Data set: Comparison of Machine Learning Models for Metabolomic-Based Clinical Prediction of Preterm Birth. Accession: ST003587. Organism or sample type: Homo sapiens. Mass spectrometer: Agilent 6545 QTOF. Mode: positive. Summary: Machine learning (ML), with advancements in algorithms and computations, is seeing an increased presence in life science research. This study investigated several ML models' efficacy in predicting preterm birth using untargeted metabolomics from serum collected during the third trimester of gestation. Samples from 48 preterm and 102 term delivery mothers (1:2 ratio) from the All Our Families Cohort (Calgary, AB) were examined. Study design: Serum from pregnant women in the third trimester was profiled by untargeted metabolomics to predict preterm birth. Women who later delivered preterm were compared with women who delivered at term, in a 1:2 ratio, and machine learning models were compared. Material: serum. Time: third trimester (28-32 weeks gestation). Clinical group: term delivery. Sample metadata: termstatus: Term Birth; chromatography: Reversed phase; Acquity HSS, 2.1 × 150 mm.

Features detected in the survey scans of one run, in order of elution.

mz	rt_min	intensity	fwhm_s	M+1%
138.091	3.90	1.2e3	4	-
308.109	3.90	8.2e2	4	-
191.044	3.90	7.7e2	3	-
104.536	3.90	7.4e2	2	-
433.206	3.90	7.0e2	3	-
199.057	3.91	3.1e3	4	-
330.177	3.91	1.3e3	4	-
258.205	3.91	8.4e2	3	-
240.158	3.91	8.4e2	3	-
243.119	3.92	3.9e3	11	10
359.166	3.92	3.7e3	7	13
179.127	3.92	2.2e3	3	-
88.039	3.92	1.2e3	4	-
144.101	3.93	4.0e3	4	-
246.169	3.93	3.8e3	4	12
208.094	3.93	1.8e3	4	-
125.107	3.93	1.6e3	4	-
374.203	3.93	2.4e3	3	20
125.059	3.94	3.4e3	4	-
147.040	3.94	1.3e3	2	-
190.083	3.94	9.8e2	4	-
122.096	3.94	3.0e3	10	-
289.124	3.94	2.5e3	4	15
195.063	3.94	2.4e3	7	-
191.030	3.94	1.6e3	4	-
225.159	3.94	1.3e3	5	-
256.118	3.94	9.7e2	13	-
478.250	3.94	6.3e2	7	-
265.153	3.95	2.7e3	3	15
344.226	3.95	1.5e3	3	-
124.075	3.95	1.2e3	4	-
194.117	3.95	1.0e3	5	-
160.133	3.95	9.8e2	3	-
303.131	3.95	1.4e3	3	-
176.067	3.95	1.4e3	4	-
247.078	3.95	1.0e3	3	-
327.199	3.95	7.7e2	3	-
343.031	3.96	8.1e2	3	-
142.122	3.96	6.3e2	3	-
101.020	3.96	1.5e3	3	-
211.057	3.96	1.5e3	5	-
263.073	3.97	2.6e3	4	-
163.038	3.97	2.3e3	3	-
257.098	3.97	2.0e3	10	-
404.214	3.97	1.6e3	8	24
170.081	3.97	1.4e3	4	-
105.033	3.97	8.6e2	4	-
291.166	3.98	3.0e3	3	14
207.066	3.98	6.6e2	3	-
183.101	3.98	3.7e3	7	11
218.137	3.98	6.5e2	6	-
515.282	3.99	2.0e3	7	27
183.062	3.99	1.5e3	4	-
589.318	3.99	1.0e3	16	33
559.308	3.99	1.0e3	7	32
764.429	3.99	7.5e2	6	-
360.197	4.00	1.9e3	4	20
151.073	4.00	1.7e3	3	-
95.085	4.00	1.0e3	11	-
386.203	4.00	9.6e2	14	-
127.038	4.00	8.4e2	3	-
656.361	4.00	3.4e3	10	28
189.013	4.00	3.1e3	3	-
158.117	4.00	1.5e3	7	-
388.219	4.00	1.2e3	3	-
154.050	4.00	1.1e3	4	-
542.299	4.00	8.9e2	19	-
167.031	4.01	7.3e2	4	-
290.158	4.01	1.4e3	4	-
728.381	4.01	8.3e2	5	41
175.034	4.02	4.8e3	8	-
363.161	4.02	4.6e3	3	12
226.105	4.02	1.1e3	8	-
255.120	4.03	4.6e3	9	-
223.153	4.03	7.9e2	3	-
198.110	4.03	1.8e3	7	-
700.386	4.03	1.0e3	24	39
97.065	4.03	8.5e2	8	-
128.070	4.04	7.8e2	3	-
667.376	4.04	6.2e2	8	-
639.353	4.04	3.4e3	11	-
196.058	4.04	3.3e3	3	-
251.088	4.04	8.2e2	5	-
196.096	4.05	2.5e3	4	-
189.050	4.05	1.9e3	3	-
213.073	4.05	1.1e3	3	-
281.135	4.05	7.4e2	8	-
183.033	4.06	6.4e2	3	-
147.030	4.07	1.3e3	67	-
524.282	4.07	7.9e2	7	-
293.185	4.07	1.2e3	3	-
289.151	4.07	7.0e2	19	-
165.048	4.08	2.0e3	4	-
100.075	4.08	1.7e3	14	-
235.070	4.08	1.3e3	5	-
155.106	4.08	7.0e2	6	-
303.139	4.08	6.9e2	8	-
211.057	4.09	1.5e3	4	-
366.237	4.09	1.4e3	3	-
128.107	4.09	1.8e3	3	-
297.130	4.09	1.5e3	9	-
331.135	4.09	8.3e2	4	-
206.153	4.09	6.3e2	5	-
377.141	4.10	1.4e3	3	-
275.079	4.10	1.1e3	5	-
237.073	4.10	6.4e2	13	-
115.040	4.10	1.0e3	5	-
640.359	4.10	7.4e2	15	-
616.368	4.10	6.3e2	12	-
138.054	4.11	7.0e2	4	-
127.038	4.11	6.5e2	4	-
541.298	4.11	2.8e3	20	-
414.198	4.11	6.9e2	4	-
168.074	4.11	6.3e2	3	-
594.324	4.12	1.2e3	20	-
61.007	4.12	1.1e3	56	-
441.245	4.12	9.6e2	8	-
264.124	4.12	1.6e3	3	-
227.125	4.12	1.1e3	7	-
255.083	4.12	9.9e2	7	-
177.050	4.12	7.7e2	4	-
243.083	4.13	1.9e3	4	-
129.091	4.14	8.2e2	4	-
254.136	4.14	7.2e2	3	-
344.193	4.14	3.2e3	8	18
251.124	4.14	3.0e3	3	15
95.049	4.14	1.5e3	3	-
186.068	4.14	1.3e3	3	-
202.083	4.14	7.5e2	4	-
203.139	4.15	4.4e3	3	10
177.100	4.15	1.4e3	3	-
141.091	4.15	1.5e3	4	-
201.110	4.15	1.2e3	3	-
263.138	4.16	2.1e3	5	16
205.084	4.16	1.7e3	5	-
186.112	4.16	6.4e2	8	-
185.078	4.16	2.8e3	3	-
221.128	4.16	1.8e3	3	-
189.050	4.16	1.3e3	4	-
366.237	4.17	2.8e3	3	17
253.152	4.17	9.3e2	4	-
152.036	4.18	1.5e3	4	-
172.549	4.18	1.1e3	3	-
223.059	4.18	9.4e2	4	-
123.091	4.18	8.2e2	61	-
509.271	4.18	6.6e2	8	-
213.073	4.19	2.6e3	3	-
149.023	4.19	9.5e2	4	-
309.081	4.19	8.6e2	4	-
140.012	4.19	6.7e2	4	-
839.449	4.19	6.7e2	7	-
263.051	4.19	4.5e3	3	10
114.128	4.19	2.4e3	3	-
207.099	4.19	1.6e3	5	-
550.258	4.19	1.0e3	3	54
231.061	4.19	7.6e2	4	-
202.047	4.20	3.3e3	3	13
224.029	4.20	1.9e3	3	-
626.350	4.20	1.5e3	17	-
218.063	4.20	1.2e3	4	-
155.012	4.20	1.2e3	3	-
372.497	4.20	1.1e3	3	63
218.012	4.20	8.5e2	3	-
77.038	4.20	6.6e2	4	-
333.148	4.20	1.9e3	4	20
291.166	4.20	1.0e3	5	-
116.550	4.20	6.2e2	6	-
193.143	4.21	1.8e3	6	-
197.115	4.21	1.8e3	5	-
116.049	4.21	4.9e3	6	-
227.149	4.21	1.7e3	3	-
278.098	4.21	8.0e2	7	-
407.187	4.22	2.4e3	3	16
222.148	4.22	6.8e2	4	-
123.080	4.23	1.2e3	6	-
415.511	4.23	3.3e3	3	71
217.130	4.23	2.5e3	6	-
235.094	4.23	2.3e3	7	16
311.885	4.23	1.6e3	3	27
402.862	4.23	1.5e3	4	72
625.771	4.23	1.0e3	3	72
287.144	4.23	1.0e3	6	-
614.780	4.24	3.3e3	3	60
217.097	4.24	2.4e3	3	13
622.762	4.24	1.4e3	3	57
294.085	4.24	6.2e2	8	-
402.234	4.25	2.7e3	4	22
670.376	4.25	1.7e3	12	-
312.136	4.25	1.3e3	3	-
166.085	4.25	8.6e2	4	-
950.517	4.25	7.3e2	9	-
253.141	4.25	1.4e3	4	-
521.748	4.25	1.1e3	3	53
361.151	4.25	9.2e2	5	-
668.362	4.25	7.3e2	10	-
706.394	4.25	7.2e2	12	-
200.092	4.25	6.4e2	3	-
686.807	4.26	4.2e3	3	51
811.455	4.26	1.5e3	10	35
463.529	4.26	4.0e3	3	67
347.898	4.26	2.8e3	3	33
353.490	4.26	1.6e3	4	46
434.518	4.26	1.5e3	3	-
635.350	4.26	1.2e3	7	63
176.068	4.26	8.3e2	4	-
671.379	4.26	6.6e2	25	-
450.880	4.27	3.0e3	3	60
348.149	4.27	1.5e3	4	-
705.392	4.27	1.5e3	12	-
694.789	4.27	1.2e3	4	66
697.797	4.27	1.0e3	3	68
326.141	4.27	8.3e2	4	-
235.069	4.27	8.2e2	4	-
723.402	4.27	8.2e2	13	54
652.366	4.27	3.3e3	14	-
643.290	4.27	1.3e3	3	54
175.073	4.27	1.1e3	3	-
421.869	4.27	8.2e2	3	70
765.416	4.27	8.1e2	12	-
364.221	4.27	6.8e2	14	-
504.777	4.27	6.3e2	8	75
207.062	4.28	1.0e3	19	-
434.852	4.28	8.8e2	4	-
179.154	4.28	6.8e2	4	-
768.847	4.28	1.5e3	3	78
269.098	4.28	9.9e2	7	-
162.127	4.28	7.6e2	4	-
512.901	4.28	6.5e2	3	95
206.078	4.29	9.6e2	3	-
109.064	4.29	7.0e2	5	-
273.130	4.30	2.6e3	3	16
177.051	4.30	1.8e3	4	-
737.418	4.30	1.3e3	16	-
208.094	4.30	9.6e2	4	-
169.085	4.30	2.0e3	5	-
653.367	4.30	1.3e3	15	-
862.494	4.30	9.8e2	11	-
194.115	4.31	1.5e3	9	-
552.313	4.31	9.9e2	6	-
441.737	4.31	6.3e2	12	54
363.197	4.31	3.9e3	3	14
267.120	4.31	3.1e3	9	12
234.109	4.31	1.8e3	4	-
432.278	4.31	1.2e3	3	-
400.219	4.31	1.0e3	13	-
135.080	4.31	1.0e3	4	-
254.174	4.31	9.2e2	3	-
202.180	4.32	2.0e3	4	-
215.022	4.32	7.5e2	8	-
271.114	4.32	3.0e3	4	-
170.095	4.32	1.2e3	4	-
254.135	4.33	4.1e3	4	12
781.444	4.33	1.2e3	11	-
134.060	4.33	7.0e2	3	-
878.497	4.34	4.1e3	9	-
763.294	4.34	8.0e2	3	78
753.305	4.34	7.5e2	3	-
211.132	4.34	7.5e2	5	-
386.203	4.34	6.4e2	4	-
214.105	4.35	2.1e3	3	-
752.302	4.35	2.0e3	3	78
755.311	4.35	1.7e3	3	75
179.067	4.35	1.3e3	5	-
496.548	4.35	9.0e2	3	94
174.068	4.35	8.1e2	3	-
766.301	4.35	7.2e2	3	71
376.655	4.35	4.1e3	3	34
376.906	4.35	2.9e3	3	-
560.311	4.35	7.3e2	10	35
197.078	4.36	4.4e3	4	11
861.490	4.36	3.3e3	11	-
763.434	4.36	2.4e3	15	49
879.500	4.36	1.6e3	10	31
989.564	4.36	1.2e3	13	60
816.460	4.36	7.7e2	12	56
507.195	4.36	6.9e2	3	63
419.756	4.36	6.7e2	12	-
746.418	4.36	6.7e2	4	70
196.094	4.36	4.6e3	4	-
136.075	4.36	2.0e3	5	-
114.091	4.36	1.5e3	5	-
189.050	4.36	8.5e2	4	-
166.123	4.38	1.2e3	4	-
217.099	4.38	1.1e3	3	-
506.277	4.38	1.0e3	14	-
253.104	4.38	5.1e3	7	13
303.140	4.38	2.8e3	7	16
120.055	4.38	1.2e3	4	-
451.213	4.39	1.2e3	3	-
209.078	4.40	4.2e3	5	11
239.088	4.40	3.5e3	17	12
235.070	4.40	1.9e3	3	-
293.083	4.40	1.3e3	3	-
477.305	4.40	1.2e3	10	-
161.057	4.40	1.1e3	3	-
237.068	4.40	6.5e2	4	-
497.272	4.41	1.8e3	21	49
146.059	4.41	1.4e3	4	-
173.107	4.41	1.1e3	4	-
377.175	4.41	9.1e2	4	-
284.146	4.41	2.5e3	3	14
739.328	4.42	2.1e3	4	68
172.133	4.42	1.2e3	4	-
501.293	4.42	8.4e2	9	-
402.234	4.42	3.5e3	4	21
609.789	4.42	1.4e3	3	62
303.166	4.42	8.1e2	12	-
505.871	4.42	7.5e2	3	96
111.116	4.43	8.2e2	3	-
506.778	4.43	6.5e2	11	-
971.555	4.43	3.2e3	12	-
183.101	4.43	8.6e2	7	-
516.757	4.44	1.0e3	4	55
749.381	4.44	2.0e3	3	36
195.063	4.44	7.2e2	8	-
707.408	4.45	4.5e3	6	33
347.159	4.45	8.2e2	3	-
275.136	4.46	3.5e3	4	13
455.261	4.46	2.8e3	5	23
219.062	4.46	1.9e3	6	-
476.303	4.46	7.6e2	4	-
285.130	4.47	1.1e3	8	-
475.289	4.47	6.5e2	11	64
257.098	4.47	4.8e3	4	11
209.115	4.47	2.1e3	4	14
972.557	4.47	1.5e3	13	34
251.088	4.47	1.3e3	4	-
254.174	4.47	9.1e2	5	-
157.549	4.47	6.5e2	5	-
513.302	4.48	2.8e3	10	-
207.099	4.48	2.5e3	7	-
553.307	4.48	1.2e3	14	-
153.090	4.48	7.3e2	14	-
874.501	4.48	1.3e3	19	-
223.153	4.49	2.9e3	3	-
407.223	4.49	2.0e3	4	23
561.811	4.49	1.1e3	15	-
131.054	4.49	6.3e2	4	-
267.119	4.49	3.2e3	6	13
848.486	4.49	7.3e2	26	-
242.090	4.49	6.4e2	5	-
241.104	4.50	3.8e3	5	11
254.136	4.50	8.3e2	3	-
514.305	4.50	8.2e2	13	-
174.127	4.51	4.4e3	7	-
194.115	4.51	2.6e3	3	-
175.074	4.51	2.3e3	4	-
258.131	4.51	1.1e3	7	-
257.979	4.52	9.9e2	8	-
511.286	4.52	7.4e2	18	-
818.476	4.52	2.5e3	9	41
552.806	4.52	1.7e3	12	-
175.131	4.52	6.3e2	6	-
562.312	4.53	6.8e2	14	-
166.086	4.54	8.1e2	5	-
495.239	4.54	6.4e2	3	-
875.502	4.54	8.3e2	25	-
567.326	4.54	7.1e2	16	-
608.340	4.55	1.8e3	16	36
301.151	4.55	7.6e2	3	-
120.080	4.56	6.9e2	7	-
248.125	4.56	1.0e3	3	-
559.813	4.56	7.2e2	11	-
170.117	4.57	2.1e3	3	-
253.140	4.57	1.7e3	5	-
386.203	4.57	1.4e3	6	25
123.044	4.57	1.1e3	4	-
129.091	4.57	9.2e2	6	-
142.122	4.57	7.4e2	3	-
617.345	4.57	1.2e3	12	67
180.102	4.57	1.2e3	5	-
608.841	4.57	1.1e3	13	57
213.073	4.57	1.0e3	4	-
188.128	4.57	8.7e2	3	-
985.569	4.58	1.0e3	15	-
218.175	4.58	4.8e3	3	14
224.127	4.58	1.2e3	4	-
588.373	4.58	1.0e3	4	-
271.151	4.58	8.2e2	7	-
273.130	4.59	3.0e3	7	-
257.135	4.59	3.3e3	4	15
566.329	4.59	1.8e3	11	-
123.080	4.59	1.1e3	6	-
196.096	4.59	9.0e2	8	-
199.130	4.60	1.3e3	4	-
358.209	4.60	1.1e3	4	-
324.142	4.60	6.3e2	6	-
347.166	4.60	2.0e3	7	-
283.162	4.60	9.0e2	2	-
673.380	4.60	8.4e2	15	-
460.733	4.60	7.4e2	4	55
663.874	4.62	1.5e3	13	40
402.234	4.62	1.2e3	4	29
150.089	4.62	2.2e3	4	-
239.070	4.62	1.8e3	3	-
138.062	4.62	7.2e2	5	-
331.209	4.63	4.4e3	3	17
128.107	4.63	2.9e3	4	-
104.044	4.63	1.6e3	3	-
58.065	4.63	1.4e3	3	-
